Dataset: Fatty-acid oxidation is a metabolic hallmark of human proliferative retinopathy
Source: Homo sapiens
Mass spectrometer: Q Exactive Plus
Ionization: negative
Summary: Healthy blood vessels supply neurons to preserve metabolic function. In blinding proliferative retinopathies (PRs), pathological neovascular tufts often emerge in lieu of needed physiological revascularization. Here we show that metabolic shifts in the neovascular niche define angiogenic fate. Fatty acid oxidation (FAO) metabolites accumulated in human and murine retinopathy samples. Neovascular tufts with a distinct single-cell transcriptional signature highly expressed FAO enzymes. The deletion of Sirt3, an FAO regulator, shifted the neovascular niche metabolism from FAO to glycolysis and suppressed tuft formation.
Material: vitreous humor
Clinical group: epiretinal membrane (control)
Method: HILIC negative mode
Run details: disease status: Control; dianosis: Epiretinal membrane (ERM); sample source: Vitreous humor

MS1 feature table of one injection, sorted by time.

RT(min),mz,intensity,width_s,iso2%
14.29,449.292,2.4e5,39,-
14.29,451.308,2.0e5,28,-
14.30,96.976,3.2e5,59,-
14.31,286.105,2.6e5,88,-
14.31,175.036,2.4e5,4,-
14.31,212.089,1.5e5,13,-
14.32,205.160,1.8e5,4,-
14.34,254.020,2.3e5,64,-
14.34,253.075,4.0e5,99,-
14.34,214.969,2.4e5,90,-
14.34,136.991,4.0e5,32,-
14.36,95.980,4.5e5,7,-
14.36,401.079,1.5e5,12,-
14.36,176.043,1.6e6,37,-
14.36,108.996,1.1e6,9,-
14.36,155.947,9.1e5,5,-
14.36,105.019,6.4e5,9,-
14.36,212.086,3.0e5,28,-
14.36,233.155,2.5e5,11,-
14.36,281.249,1.9e5,16,-
14.36,214.082,1.9e5,2,-
14.38,525.344,1.4e5,33,-
14.38,141.011,2.0e5,8,-
14.38,76.970,1.8e6,2,-
14.39,467.302,2.2e5,32,-
14.41,635.360,1.9e5,31,-
14.42,214.082,1.5e5,13,-
14.43,76.970,1.7e6,4,-
14.43,155.947,8.3e5,4,-
14.43,274.060,5.8e5,74,-
14.43,174.059,1.5e5,16,-
14.44,250.145,1.5e5,7,-
14.45,136.936,1.5e5,2,-
14.45,172.950,4.3e5,6,-
14.45,175.036,2.6e5,11,-
14.48,309.175,1.5e5,4,-
14.49,95.980,3.8e5,15,-
14.50,172.970,1.5e5,4,-
14.51,155.947,8.5e5,8,-
14.51,313.042,3.4e5,74,-
14.51,175.036,2.4e5,11,-
14.52,175.037,2.3e5,3,-
14.54,211.065,7.0e5,86,-
14.54,172.951,3.9e5,8,-
14.54,235.954,3.3e5,67,-
14.56,265.148,8.2e5,5,-
14.56,337.206,3.3e5,4,-
14.56,199.171,2.2e5,14,-
14.57,76.970,1.1e6,2,-
14.58,105.019,6.2e5,20,-
14.58,311.169,4.2e5,7,-
14.58,514.303,2.8e5,40,-
14.59,155.947,7.9e5,7,-
14.59,76.970,1.2e6,1,-
14.59,175.036,2.5e5,10,-
14.59,277.184,1.8e5,8,-
14.63,339.200,5.4e5,6,-
14.63,325.185,4.9e5,7,-
14.65,293.180,6.6e5,4,4
14.65,175.037,2.5e5,6,-
14.66,172.951,2.9e5,6,-
14.66,76.970,9.7e5,3,-
14.66,121.030,4.1e5,57,-
14.66,319.232,2.9e5,17,-
14.66,291.200,2.7e5,12,-
14.66,127.001,1.9e5,35,-
14.66,173.961,1.9e5,28,-
14.66,497.276,1.7e5,33,-
14.66,253.217,1.6e5,6,-
14.67,305.216,9.8e5,14,-
14.67,172.951,3.5e5,7,-
14.67,228.205,1.5e5,6,-
14.68,307.195,3.3e5,4,-
14.70,227.202,9.0e5,6,-
14.71,76.970,8.1e5,2,-
14.71,155.947,7.1e5,6,-
14.72,121.030,3.7e5,3,-
14.74,76.970,7.4e5,5,-
14.74,250.145,3.9e5,5,-
14.74,172.950,3.3e5,3,-
14.74,241.217,2.0e5,9,-
14.75,115.040,3.1e5,24,-
14.75,175.036,2.4e5,6,-
14.76,105.989,2.1e5,14,-
14.78,121.030,4.3e5,1,-
14.79,175.036,2.3e5,7,-
14.80,352.038,4.7e5,74,-
14.80,281.249,2.6e5,8,-
14.81,121.030,4.6e5,2,-
14.81,366.054,2.7e5,60,-
14.81,138.020,2.5e5,62,-
14.81,155.947,6.2e5,3,-
14.82,76.970,5.5e5,4,-
14.84,121.030,4.8e5,3,-
14.84,271.031,1.9e5,70,-
14.85,115.040,3.6e5,4,-
14.85,172.951,2.9e5,10,-
14.85,175.036,2.5e5,8,-
14.85,103.040,1.5e5,18,-
14.88,115.040,3.3e5,3,-
14.88,129.056,2.1e5,23,-
14.90,156.013,1.3e6,69,-
14.90,155.947,5.7e5,4,-
14.90,105.019,4.8e5,4,-
14.90,90.028,1.9e5,16,-
14.91,155.002,1.6e6,6,-
14.91,76.970,5.8e5,2,-
14.91,175.036,2.4e5,8,-
14.91,272.089,1.7e5,27,-
14.92,115.040,3.1e5,5,-
14.92,283.264,1.4e6,8,-
14.94,284.268,2.8e5,8,-
14.94,172.950,2.9e5,5,-
14.95,121.030,4.3e5,14,-
14.96,76.970,7.4e5,3,-
14.97,108.996,6.2e5,6,-
14.97,172.951,3.1e5,3,-
14.98,155.947,6.5e5,9,-
14.98,175.036,2.7e5,4,-
14.98,249.977,2.4e5,14,-
14.98,127.001,1.8e5,30,-
14.98,212.067,1.5e5,3,-
14.98,86.000,3.3e5,34,-
14.99,172.950,2.8e5,6,-
15.01,76.970,8.6e5,2,-
15.01,175.036,2.8e5,8,-
15.02,76.970,9.5e5,1,-
15.03,108.996,1.1e6,4,-
15.04,212.064,2.6e5,3,-
15.04,105.989,2.6e5,35,-
15.07,155.002,1.8e6,27,-
15.07,76.970,1.4e6,3,-
15.10,108.996,1.9e6,4,-
15.11,172.951,3.0e5,12,-
15.11,175.036,2.8e5,9,-
15.13,76.970,1.6e6,4,-
15.15,95.980,3.8e5,12,-
15.15,175.036,2.8e5,8,-
15.17,119.017,6.7e5,30,-
15.18,212.086,3.8e5,10,-
15.19,306.962,1.5e5,34,-
15.21,155.947,7.9e5,9,-
15.21,175.036,3.0e5,7,-
15.22,172.951,2.8e5,15,-
15.24,119.017,9.0e5,6,-
15.24,90.986,7.7e5,7,-
15.25,109.996,2.6e5,8,-
15.26,213.075,3.3e5,6,-
15.26,132.996,1.5e5,14,-
15.26,90.986,7.8e5,1,-
15.27,123.012,6.2e5,7,-
15.28,136.991,2.5e5,19,-
15.30,95.980,4.9e5,7,-
15.31,119.017,1.0e6,3,-
15.31,123.012,8.3e5,2,-
15.31,155.947,7.1e5,5,-
15.33,123.012,9.2e5,1,-
15.33,175.037,3.0e5,7,-
15.33,172.951,2.5e5,17,-
15.33,138.020,1.6e5,11,-
15.34,78.967,1.6e5,5,-
15.35,175.035,3.1e5,10,-
15.35,110.993,2.7e5,9,-
15.36,89.024,1.8e6,3,-
15.36,90.986,1.3e6,6,-
15.36,155.947,7.4e5,4,-
15.37,212.065,6.2e5,15,-
15.37,123.012,1.1e6,2,-
15.39,90.986,1.5e6,3,-
15.39,95.980,5.6e5,4,-
15.39,109.996,4.9e5,8,-
15.41,155.947,6.9e5,5,-
15.41,78.967,1.6e5,2,-
15.43,155.002,1.5e6,6,-
15.43,95.980,4.7e5,2,-
15.44,123.012,1.6e6,2,-
15.45,110.993,3.7e5,6,-
15.46,123.012,1.8e6,2,-
15.46,109.996,6.0e5,4,-
15.49,110.993,3.6e5,2,-
15.49,155.002,1.3e6,5,-
15.50,78.967,1.9e5,5,-
15.52,95.980,5.3e5,5,-
15.52,78.967,2.1e5,1,-
15.52,275.107,1.5e5,1,-
15.53,141.001,1.9e5,9,-
15.54,119.017,1.1e6,6,-
15.54,95.980,4.5e5,2,-
15.54,78.967,1.8e5,1,-
15.56,109.996,7.5e5,7,-
15.56,175.035,3.5e5,12,-
15.57,110.993,5.0e5,2,-
15.58,100.934,2.4e5,15,-
15.58,155.002,1.2e6,5,-
15.58,212.086,7.4e5,24,-
15.60,207.059,1.5e5,10,-
15.61,110.993,5.2e5,3,-
15.61,141.001,1.9e5,4,-
15.62,212.092,1.8e5,18,-
15.63,175.036,3.4e5,7,-
